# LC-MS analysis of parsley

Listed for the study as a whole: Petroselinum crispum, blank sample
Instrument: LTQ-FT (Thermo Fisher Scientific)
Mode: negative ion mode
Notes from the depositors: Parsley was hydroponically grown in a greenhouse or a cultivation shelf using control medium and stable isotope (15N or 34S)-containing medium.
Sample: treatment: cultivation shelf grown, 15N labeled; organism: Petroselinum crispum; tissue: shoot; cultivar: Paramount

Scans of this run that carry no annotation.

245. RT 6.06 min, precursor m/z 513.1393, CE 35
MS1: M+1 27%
(494.9837,97);(480.6526,87);(469.3276,360);(460.7084,73);(425.0308,49);(412.7684,48);(385.1675,62);(349.1959,999);(163.1375,441)

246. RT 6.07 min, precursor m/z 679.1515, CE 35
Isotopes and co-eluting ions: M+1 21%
(660.9748,61);(650.6766,95);(646.6965,111);(645.0658,99);(635.3459,999);(633.5318,74);(632.8404,72)

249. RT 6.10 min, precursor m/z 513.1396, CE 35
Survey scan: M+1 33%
(506.6634,49);(494.7271,42);(491.5035,78);(469.3088,268);(466.9070,180);(423.2809,60);(379.3752,88);(367.2041,59);(349.1635,999);(307.1706,63);(187.0804,61);(163.0367,573);(159.1101,73)

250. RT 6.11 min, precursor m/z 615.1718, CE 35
(605.9340,98);(552.6523,97);(527.1410,69);(526.4000,115);(513.3373,242);(509.1152,96);(471.1832,999);(469.9610,109);(469.2667,582);(451.2260,159);(435.8645,165);(427.2918,481);(348.9903,103);(307.1195,173)

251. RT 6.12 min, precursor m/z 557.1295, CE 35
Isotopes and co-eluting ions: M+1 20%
(514.1712,999);(512.8292,59);(512.0760,57)

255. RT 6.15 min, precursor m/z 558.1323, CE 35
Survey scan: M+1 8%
(535.8298,104);(514.2310,999);(512.9924,141);(511.7252,134);(484.9097,84);(336.4156,41)

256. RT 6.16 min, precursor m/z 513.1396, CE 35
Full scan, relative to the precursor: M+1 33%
(495.0338,86);(490.8357,59);(469.2191,236);(467.0671,46);(465.9554,44);(424.9233,50);(404.6942,70);(349.2171,999);(163.0471,425)

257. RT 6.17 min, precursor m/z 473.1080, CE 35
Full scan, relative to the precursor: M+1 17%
(463.9644,41);(427.7729,43);(426.6548,85);(413.3183,122);(270.1688,111);(269.1658,999);(268.0737,426)

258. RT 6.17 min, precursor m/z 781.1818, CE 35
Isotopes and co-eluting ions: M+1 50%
(771.8982,86);(737.4062,999);(734.6885,68)

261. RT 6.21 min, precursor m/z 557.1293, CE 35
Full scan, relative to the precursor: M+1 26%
(514.2703,999);(513.2526,80);(511.8732,50);(467.8943,63)

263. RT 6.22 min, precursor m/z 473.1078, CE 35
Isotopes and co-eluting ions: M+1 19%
(429.3151,40);(427.0044,48);(413.3067,79);(310.9701,66);(270.1561,114);(269.1406,999);(268.1082,512)

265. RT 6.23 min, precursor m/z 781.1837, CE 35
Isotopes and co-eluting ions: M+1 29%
(737.2679,999);(690.6264,53);(587.0303,84)

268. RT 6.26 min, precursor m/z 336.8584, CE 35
(292.7938,799);(290.9851,135);(281.8015,54);(262.9291,122);(190.9407,999);(146.8470,110)

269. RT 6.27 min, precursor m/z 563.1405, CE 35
(431.1665,218);(269.1462,999)

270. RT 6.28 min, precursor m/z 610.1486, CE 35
(592.9046,999);(591.2853,783);(587.7236,773);(579.5729,384);(565.0576,503);(563.9117,654);(561.9156,680);(546.8549,591);(544.8692,687);(519.9554,579);(494.0247,666);(491.7022,520);(436.8676,759);(300.1960,793)

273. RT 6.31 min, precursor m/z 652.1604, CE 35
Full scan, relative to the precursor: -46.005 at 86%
(634.3567,327);(630.9938,86);(628.3871,154);(608.0871,999);(606.3143,505);(605.6464,363);(581.1152,70);(578.7226,170);(566.4263,145);(565.7168,76);(563.2227,705);(534.8976,159);(506.8474,94);(488.7591,289)

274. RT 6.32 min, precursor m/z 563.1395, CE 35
(431.2796,167);(269.1479,999)

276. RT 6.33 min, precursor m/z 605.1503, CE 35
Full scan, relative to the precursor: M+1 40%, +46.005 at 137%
(564.3620,418);(563.2690,407);(546.2908,112);(545.2194,232);(521.5944,42);(474.1741,121);(473.2547,192);(311.1243,102);(270.1314,319);(269.0617,999)

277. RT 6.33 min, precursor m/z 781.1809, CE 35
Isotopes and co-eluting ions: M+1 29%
(763.1233,41);(738.1899,107);(737.2958,999);(713.1316,50);(701.1475,234);(691.3389,78)

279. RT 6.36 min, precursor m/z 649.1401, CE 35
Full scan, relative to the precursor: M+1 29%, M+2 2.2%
(625.8082,79);(605.2852,999);(602.8527,66);(472.9927,49)

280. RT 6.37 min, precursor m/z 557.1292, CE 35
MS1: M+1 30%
(513.8118,107);(513.1779,999)

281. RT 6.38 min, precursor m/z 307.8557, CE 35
(263.8962,999)

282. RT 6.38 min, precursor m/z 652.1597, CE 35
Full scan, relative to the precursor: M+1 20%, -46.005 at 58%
(634.1727,188);(608.1356,294);(607.4576,493);(606.3887,162);(605.7515,999);(589.9375,73);(583.8244,149);(567.7410,77);(505.8150,66);(316.1924,112)

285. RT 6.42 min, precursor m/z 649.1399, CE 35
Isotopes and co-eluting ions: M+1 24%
(605.1970,999)

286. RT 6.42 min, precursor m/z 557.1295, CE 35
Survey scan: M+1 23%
(513.1196,999)

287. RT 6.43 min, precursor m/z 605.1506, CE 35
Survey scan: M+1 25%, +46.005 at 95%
(563.2724,385);(545.2342,276);(473.2293,285);(455.4272,59);(443.4563,55);(311.1431,41);(269.0570,999)

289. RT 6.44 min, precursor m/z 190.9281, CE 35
(146.8393,999)

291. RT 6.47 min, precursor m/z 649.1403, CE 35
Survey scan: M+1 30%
(605.2788,999);(558.7709,45)

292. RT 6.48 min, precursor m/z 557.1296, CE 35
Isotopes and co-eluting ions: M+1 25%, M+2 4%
(513.2179,999)

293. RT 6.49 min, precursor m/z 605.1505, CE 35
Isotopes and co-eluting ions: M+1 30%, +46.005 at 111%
(563.3080,539);(545.3502,305);(473.2571,430);(443.2284,101);(269.0587,999)
